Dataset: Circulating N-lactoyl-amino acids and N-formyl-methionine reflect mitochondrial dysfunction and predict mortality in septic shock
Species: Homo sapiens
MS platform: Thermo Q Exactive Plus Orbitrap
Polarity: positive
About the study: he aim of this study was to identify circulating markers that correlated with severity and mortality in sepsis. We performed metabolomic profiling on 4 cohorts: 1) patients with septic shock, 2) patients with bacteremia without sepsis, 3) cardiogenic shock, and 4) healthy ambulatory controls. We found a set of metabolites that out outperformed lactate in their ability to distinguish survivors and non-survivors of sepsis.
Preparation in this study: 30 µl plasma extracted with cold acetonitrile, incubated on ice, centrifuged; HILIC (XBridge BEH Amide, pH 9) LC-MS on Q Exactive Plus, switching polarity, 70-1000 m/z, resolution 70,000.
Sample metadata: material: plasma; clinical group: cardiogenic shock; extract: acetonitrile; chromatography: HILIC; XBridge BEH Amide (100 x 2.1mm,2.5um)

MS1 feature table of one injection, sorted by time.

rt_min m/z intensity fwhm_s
4.91 596.545 2.1e5 5
4.91 218.092 1.9e5 7
4.91 376.051 1.8e5 5
4.91 143.048 1.7e5 7
4.91 127.019 1.4e5 7
4.91 534.038 1.3e5 5
4.91 626.079 1.3e5 5
4.91 159.113 1.3e5 13
4.91 187.071 1.1e5 6
4.91 533.110 1.1e5 5
4.91 253.032 9.6e4 6
4.91 368.115 8.2e4 5
4.91 309.138 6.8e4 6
4.91 117.066 5.9e4 14
4.91 120.102 5.8e4 8
4.91 198.074 5.6e4 6
4.91 556.020 5.6e4 5
4.91 145.061 5.6e4 11
4.91 473.170 4.4e4 5
4.91 327.008 4.2e4 7
4.91 194.102 3.9e4 15
4.91 90.055 3.8e4 6
4.91 128.045 3.6e4 8
4.93 167.048 5.4e5 6
4.93 104.082 5.2e5 6
4.93 85.028 4.3e5 5
4.93 294.154 4.1e5 8
4.93 545.029 3.3e5 7
4.93 381.105 2.7e5 8
4.93 300.175 2.1e5 6
4.93 114.055 1.6e5 29
4.93 817.040 1.5e5 7
4.93 607.536 1.1e5 5
4.93 797.054 1.0e5 5
4.93 692.025 9.5e4 7
4.93 123.075 9.3e4 8
4.93 328.067 7.0e4 6
4.93 189.030 6.3e4 13
4.93 138.066 6.1e4 14
4.93 95.024 5.0e4 5
